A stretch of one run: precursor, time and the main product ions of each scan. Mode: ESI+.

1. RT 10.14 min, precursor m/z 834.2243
mz = [223.045, 284.996, 299.049, 355.060, 356.061, 357.060, 359.019, 371.092, 372.093, 429.083];
rel = [0.274, 0.162, 0.394, 1.000, 0.299, 0.196, 0.208, 0.391, 0.130, 0.160];

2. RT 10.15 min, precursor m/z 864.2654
mz = [223.045, 237.062, 284.996, 299.050, 355.061, 356.061, 357.059, 359.020, 371.093, 429.082];
rel = [0.127, 0.564, 0.143, 0.323, 1.000, 0.335, 0.178, 0.299, 0.315, 0.227];

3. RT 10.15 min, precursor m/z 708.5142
mz = [439.200, 495.263, 496.267, 551.325, 552.331, 607.391, 608.394, 609.397, 663.454, 664.460];
rel = [0.158, 0.968, 0.305, 1.000, 0.350, 0.764, 0.423, 0.105, 0.705, 0.343];

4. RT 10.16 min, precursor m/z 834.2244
mz = [223.046, 281.038, 284.996, 299.049, 355.061, 356.062, 357.058, 359.019, 371.092, 429.083];
rel = [0.359, 0.164, 0.199, 0.480, 1.000, 0.356, 0.194, 0.248, 0.347, 0.209];

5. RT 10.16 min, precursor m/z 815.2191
mz = [221.066, 239.078, 281.037, 284.997, 299.049, 355.060, 356.061, 357.059, 359.020, 415.030];
rel = [0.167, 0.332, 0.209, 0.190, 0.526, 1.000, 0.355, 0.197, 0.226, 0.173];

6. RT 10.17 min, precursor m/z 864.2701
mz = [223.046, 237.063, 284.996, 299.049, 355.061, 356.061, 357.059, 359.020, 371.093, 429.083];
rel = [0.147, 0.609, 0.156, 0.339, 1.000, 0.336, 0.189, 0.304, 0.305, 0.240];

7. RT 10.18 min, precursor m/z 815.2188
mz = [221.066, 225.025, 239.079, 281.037, 284.996, 299.049, 355.061, 356.061, 357.059, 359.020];
rel = [0.198, 0.177, 0.398, 0.198, 0.233, 0.610, 1.000, 0.376, 0.197, 0.257];

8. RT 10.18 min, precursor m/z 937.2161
mz = [373.064, 447.086, 541.119, 542.119, 543.119, 869.228, 870.228, 871.227, 872.226, 873.227];
rel = [0.402, 0.231, 0.498, 0.245, 0.141, 1.000, 0.886, 0.675, 0.302, 0.128];

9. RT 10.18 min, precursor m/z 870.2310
mz = [237.063, 238.063, 239.061, 299.049, 355.061, 356.061, 357.059, 358.059, 361.018, 870.229];
rel = [0.780, 0.350, 0.355, 0.476, 0.987, 0.793, 1.000, 0.398, 0.346, 0.525];

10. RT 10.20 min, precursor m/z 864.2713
mz = [223.046, 237.063, 284.996, 299.050, 355.061, 356.061, 357.059, 359.020, 371.093, 429.083];
rel = [0.155, 0.628, 0.171, 0.336, 1.000, 0.343, 0.190, 0.321, 0.278, 0.234];

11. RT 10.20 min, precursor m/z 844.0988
mz = [115.082, 173.131, 214.138, 231.178, 621.392, 639.408, 840.178, 841.175, 842.176, 844.097];
rel = [0.013, 0.016, 0.010, 0.010, 0.018, 0.013, 0.013, 0.033, 0.031, 1.000];

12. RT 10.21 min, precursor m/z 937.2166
mz = [373.066, 447.086, 541.117, 542.121, 543.116, 869.228, 870.227, 871.229, 872.224, 873.228];
rel = [0.389, 0.129, 0.311, 0.183, 0.157, 1.000, 0.755, 0.548, 0.282, 0.166];

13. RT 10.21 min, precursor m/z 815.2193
mz = [149.020, 225.028, 239.079, 281.036, 284.996, 299.049, 300.048, 355.059, 356.062, 359.020];
rel = [0.346, 0.270, 0.524, 0.271, 0.247, 0.568, 0.240, 1.000, 0.454, 0.278];

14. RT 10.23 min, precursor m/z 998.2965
mz = [223.045, 299.049, 355.060, 356.061, 357.059, 359.019, 371.092, 372.093, 429.083, 445.114];
rel = [0.149, 0.295, 1.000, 0.346, 0.179, 0.336, 0.487, 0.157, 0.374, 0.174];

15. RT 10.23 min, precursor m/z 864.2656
mz = [237.063, 284.996, 299.049, 355.061, 356.060, 357.058, 359.020, 371.092, 372.093, 429.082];
rel = [0.619, 0.146, 0.409, 1.000, 0.393, 0.218, 0.373, 0.399, 0.149, 0.291];

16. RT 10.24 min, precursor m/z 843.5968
mz = [115.082, 173.131, 185.111, 214.138, 231.179, 621.402, 840.180, 841.178, 841.611, 843.595];
rel = [0.010, 0.025, 0.010, 0.006, 0.013, 0.008, 0.102, 0.146, 0.008, 1.000];

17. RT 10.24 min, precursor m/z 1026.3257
mz = [467.100, 507.094, 541.120, 542.119, 543.118, 615.140, 616.140, 1022.227, 1023.226, 1024.224];
rel = [0.347, 0.266, 1.000, 0.563, 0.364, 0.283, 0.186, 0.264, 0.713, 0.387];

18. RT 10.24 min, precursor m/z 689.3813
mz = [142.913, 160.927, 621.392, 622.398, 623.394, 625.388, 686.438, 686.802, 687.135, 687.453];
rel = [0.160, 0.015, 1.000, 0.468, 0.089, 0.103, 0.203, 0.018, 0.017, 0.067];

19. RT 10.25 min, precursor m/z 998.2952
mz = [223.046, 299.049, 355.060, 356.061, 357.059, 359.020, 371.092, 372.093, 429.082, 445.115];
rel = [0.144, 0.302, 1.000, 0.332, 0.163, 0.322, 0.459, 0.167, 0.351, 0.179];

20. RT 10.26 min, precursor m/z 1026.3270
mz = [355.060, 467.096, 507.092, 541.119, 542.120, 543.117, 615.138, 616.140, 1023.228, 1024.227];
rel = [0.274, 0.257, 0.229, 1.000, 0.437, 0.320, 0.277, 0.170, 0.307, 0.259];

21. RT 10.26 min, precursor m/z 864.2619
mz = [223.045, 237.062, 238.063, 299.048, 355.060, 356.059, 357.057, 359.020, 371.092, 429.082];
rel = [0.137, 0.651, 0.137, 0.293, 1.000, 0.427, 0.210, 0.358, 0.417, 0.244];

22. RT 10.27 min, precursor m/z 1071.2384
mz = [467.097, 507.091, 541.118, 542.119, 543.117, 615.140, 1003.250, 1004.252, 1005.250, 1006.249];
rel = [0.260, 0.342, 1.000, 0.420, 0.292, 0.292, 0.747, 0.717, 0.645, 0.381];

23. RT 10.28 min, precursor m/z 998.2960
mz = [299.050, 355.061, 356.061, 357.060, 359.020, 371.093, 372.093, 429.083, 430.083, 445.115];
rel = [0.311, 1.000, 0.337, 0.197, 0.327, 0.506, 0.161, 0.374, 0.152, 0.177];

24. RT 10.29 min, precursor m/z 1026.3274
mz = [299.049, 355.060, 467.098, 507.092, 541.120, 542.120, 543.118, 615.140, 1023.227, 1024.229];
rel = [0.191, 0.260, 0.238, 0.260, 1.000, 0.404, 0.285, 0.251, 0.249, 0.183];

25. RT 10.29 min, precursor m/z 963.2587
mz = [167.033, 221.066, 225.025, 239.078, 281.038, 299.049, 355.061, 359.020, 415.030, 429.083];
rel = [0.286, 0.300, 0.321, 0.657, 0.368, 1.000, 0.801, 0.695, 0.349, 0.542];

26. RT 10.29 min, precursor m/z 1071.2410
mz = [467.097, 507.090, 541.118, 542.119, 543.117, 615.140, 1003.251, 1004.251, 1005.250, 1006.250];
rel = [0.230, 0.367, 1.000, 0.433, 0.306, 0.296, 0.720, 0.661, 0.599, 0.316];

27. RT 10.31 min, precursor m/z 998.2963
mz = [223.046, 299.050, 355.061, 356.061, 357.059, 359.019, 371.092, 372.093, 429.083, 445.115];
rel = [0.152, 0.294, 1.000, 0.341, 0.178, 0.321, 0.457, 0.157, 0.345, 0.170];

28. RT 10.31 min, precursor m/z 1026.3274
mz = [355.059, 467.098, 507.092, 541.118, 542.121, 543.116, 615.140, 617.141, 1023.221, 1024.226];
rel = [0.180, 0.304, 0.222, 1.000, 0.449, 0.319, 0.256, 0.175, 0.373, 0.254];

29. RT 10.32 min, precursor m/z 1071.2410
mz = [467.098, 507.091, 541.119, 542.122, 543.119, 615.138, 1003.251, 1004.253, 1005.252, 1006.251];
rel = [0.269, 0.323, 1.000, 0.458, 0.261, 0.289, 0.667, 0.740, 0.597, 0.341];

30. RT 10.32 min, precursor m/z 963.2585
mz = [167.032, 221.066, 225.026, 239.078, 281.038, 299.049, 341.009, 355.061, 359.019, 429.082];
rel = [0.347, 0.396, 0.535, 0.689, 0.341, 1.000, 0.317, 0.730, 0.716, 0.499];

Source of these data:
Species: Rivulariaceae (cyanobacteria)
MS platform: maXis
This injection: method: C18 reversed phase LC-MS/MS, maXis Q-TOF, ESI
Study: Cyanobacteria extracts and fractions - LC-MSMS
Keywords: Rivulariaceae, Cyanobacteria
Accession: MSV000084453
